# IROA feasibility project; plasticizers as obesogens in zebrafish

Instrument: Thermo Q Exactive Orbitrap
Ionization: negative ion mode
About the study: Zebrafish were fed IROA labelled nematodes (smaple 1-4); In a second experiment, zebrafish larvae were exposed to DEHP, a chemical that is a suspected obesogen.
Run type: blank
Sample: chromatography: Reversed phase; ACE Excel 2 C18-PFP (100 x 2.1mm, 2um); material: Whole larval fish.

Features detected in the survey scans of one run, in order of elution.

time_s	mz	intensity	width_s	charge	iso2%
496	229.107	5.3e4	3	1	-
496	232.117	2.2e4	2	-	-
496	384.936	1.7e4	20	-	-
496	164.102	1.1e5	3	-	-
496	240.135	4.6e4	2	-	-
496	92.025	5.1e4	3	-	-
497	102.949	1.9e4	22	-	-
497	190.928	1.3e5	22	-	-
497	164.957	7.2e4	50	-	-
497	306.920	1.7e4	16	-	-
498	255.086	5.3e4	2	1	-
498	243.124	2.5e4	3	-	-
498	112.979	1.8e4	3	-	-
498	375.166	2.3e4	3	-	-
498	287.114	2.1e4	3	-	-
499	178.949	6.4e4	23	-	-
499	257.103	4.8e4	3	1	-
499	293.079	2.1e4	2	1	39
499	219.893	2.2e4	23	-	-
499	92.025	4.9e4	3	-	-
500	372.902	2.2e4	21	-	-
501	247.119	6.9e4	2	1	-
501	176.952	2.2e4	22	-	-
502	310.930	7.6e4	21	-	-
502	92.025	4.6e4	1	-	-
502	229.107	1.7e4	3	-	-
502	203.092	1.7e4	4	-	-
502	159.066	3.6e4	3	1	-
502	316.946	3.5e4	21	-	-
502	331.139	2.7e4	5	-	-
502	300.901	1.9e4	20	-	-
502	243.946	1.8e4	21	-	-
502	440.888	1.6e4	20	-	-
503	102.956	1.8e5	22	-	-
503	304.914	7.6e4	21	1	-
503	114.990	3.3e4	50	-	-
503	127.077	1.7e4	4	-	-
504	232.915	3.9e4	21	-	-
504	146.939	1.1e5	23	-	-
504	104.954	6.6e4	22	-	-
504	307.094	1.7e4	3	-	-
504	317.123	8.8e4	3	1	-
504	166.924	6.6e4	22	-	-
504	180.973	1.8e5	22	-	-
504	258.916	1.8e4	21	-	-
505	215.092	4.1e4	2	-	-
505	92.025	4.8e4	2	-	-
505	95.025	2.8e4	11	-	-
505	226.966	1.7e4	21	-	-
506	185.082	6.0e4	3	1	-
506	207.012	2.0e4	2	-	-
506	446.906	1.9e4	20	-	-
506	378.919	4.1e4	20	-	-
506	217.108	3.1e4	3	-	-
506	329.159	2.4e4	4	-	-
506	238.931	2.3e4	21	-	-
507	441.246	2.1e4	2	-	-
507	130.965	1.7e4	22	-	-
507	375.166	3.2e4	4	1	-
507	187.097	3.1e4	8	-	-
507	365.137	2.3e4	3	1	32
508	259.155	3.8e4	2	-	-
508	248.960	9.6e4	21	-	-
508	90.998	2.2e4	12	-	-
508	198.894	1.9e4	7	-	-
509	146.966	2.0e4	22	-	-
509	329.125	1.9e4	2	-	-
509	273.098	4.0e4	2	-	-
510	162.839	1.6e5	1	-	-
510	71.012	4.7e4	1	-	-
510	170.871	3.7e4	1	-	-
510	126.881	2.8e4	1	-	-
510	172.868	2.5e4	1	-	-
510	170.834	2.3e4	1	-	-
510	128.878	1.8e4	1	-	-
510	160.842	1.7e5	1	-	-
510	164.836	6.2e4	1	-	-
510	291.043	2.4e4	1	-	-
510	317.061	1.7e4	2	-	-
510	146.025	2.4e4	3	-	-
510	510.139	3.8e4	2	-	-
510	330.059	3.6e4	1	-	-
510	344.058	1.1e5	2	-	-
510	92.007	9.4e4	67	-	-
510	503.122	7.1e4	2	-	-
510	549.126	5.9e4	2	-	-
510	132.030	3.3e4	2	-	-
510	73.065	2.5e4	2	-	-
511	742.227	1.1e5	2	1	-
511	362.040	7.1e4	3	-	-
511	525.101	6.8e4	2	-	-
511	292.037	6.3e4	3	-	-
511	758.187	4.8e4	2	-	-
511	352.040	4.0e4	3	-	-
511	323.055	3.9e4	3	-	-
511	71.013	1.8e5	2	-	-
511	509.136	1.7e5	2	-	-
511	736.211	9.6e4	1	-	-
511	231.709	8.1e4	2	-	-
511	241.961	7.0e4	3	-	-
511	159.006	5.8e4	2	-	-
511	158.216	1.9e4	3	-	-
511	764.202	1.6e4	1	-	-
511	82.971	2.7e4	5	-	-
511	290.040	1.8e5	3	-	-
511	257.934	5.7e4	3	-	-
511	531.117	3.8e4	1	-	-
511	179.991	2.2e4	1	-	-
511	123.045	4.6e4	2	-	-
511	312.023	3.9e4	3	-	-
511	121.041	2.0e4	11	-	-
511	254.063	1.7e4	2	-	-
512	384.021	1.2e5	3	1	-
512	92.025	5.2e4	8	-	-
512	167.035	4.5e4	2	-	-
512	175.062	3.1e4	1	-	-
512	123.020	3.0e4	12	-	-
512	452.008	2.4e4	2	-	-
512	166.062	2.2e4	15	-	-
512	128.035	1.9e4	13	-	-
512	154.062	1.8e4	16	-	-
512	156.041	1.8e4	1	-	-
512	189.078	1.8e4	1	-	-
512	118.041	1.7e4	22	-	-
512	130.014	1.6e4	6	-	-
512	164.836	6.0e4	1	-	-
512	390.039	4.7e4	3	-	-
512	170.833	2.7e4	1	-	-
512	172.868	2.2e4	1	-	-
512	172.830	1.9e4	1	-	-
512	306.007	1.7e4	4	-	-
512	170.871	4.4e4	1	-	-
512	126.881	2.4e4	1	-	-
512	168.836	2.4e4	1	-	-
512	154.974	1.7e4	25	-	-
512	119.947	3.7e4	88	-	-
512	110.970	3.4e4	18	-	-
512	305.124	1.8e4	1	-	-
512	129.030	1.7e4	21	-	-
513	361.224	4.1e4	3	1	-
513	156.975	5.5e4	24	-	-
513	198.989	1.9e4	2	-	-
514	89.024	2.7e4	89	-	-
514	121.030	1.3e5	3	-	-
514	84.990	2.7e4	80	-	-
514	155.991	1.7e4	28	-	-
514	325.021	1.6e4	2	-	-
514	257.034	5.0e4	3	1	-
514	329.160	4.3e4	2	1	-
514	263.051	3.8e4	2	-	-
514	365.137	3.1e4	2	1	28
514	159.066	1.8e4	4	-	-
514	115.015	1.7e4	88	-	-
515	241.107	4.3e4	2	1	-
515	152.978	3.3e4	54	-	-
515	192.018	3.2e4	2	2	-
515	317.161	3.2e4	7	1	-
515	226.928	2.2e4	72	-	-
516	92.025	3.8e4	3	-	-
516	273.098	3.0e4	3	-	-
516	107.025	3.6e4	26	-	-
516	317.123	7.4e4	2	1	-
516	271.118	3.4e4	3	1	-
516	307.094	2.6e4	2	-	-
516	102.949	1.8e4	88	-	-
517	273.134	1.8e4	5	-	-
517	175.097	5.1e4	10	1	-
517	229.107	4.0e4	5	-	-
518	112.979	1.9e4	8	-	-
518	433.227	3.9e4	2	1	-
518	441.248	3.8e4	2	-	-
518	92.928	1.8e4	11	-	-
518	375.201	1.8e4	3	-	-
519	92.025	4.1e4	4	-	-
519	218.946	2.7e4	23	-	-
519	88.003	1.2e5	2	-	-
519	361.224	6.4e4	2	1	-
519	215.092	4.2e4	3	-	-
519	275.000	1.9e4	2	-	-
520	164.957	6.9e4	89	-	-
520	90.998	2.3e4	11	-	-
520	259.119	1.8e4	9	-	-
520	78.958	1.8e4	26	-	-
520	166.924	6.6e4	88	-	-
520	198.087	6.6e4	2	-	-
521	88.003	1.1e5	6	-	-
521	112.989	6.0e4	3	-	-
521	403.163	6.4e4	3	1	-
521	213.077	3.3e4	3	-	-
522	449.169	8.3e4	3	1	-
522	305.161	2.1e4	3	-	-
522	240.928	1.9e4	43	-	-
522	241.107	7.2e4	3	1	-
522	305.124	4.8e4	2	1	-
522	295.095	2.3e4	2	1	-
523	204.973	2.2e4	2	-	-
523	145.087	2.1e4	5	-	-
523	243.087	1.8e4	2	-	-
523	361.224	1.6e5	3	1	3
523	168.989	1.7e4	21	-	-
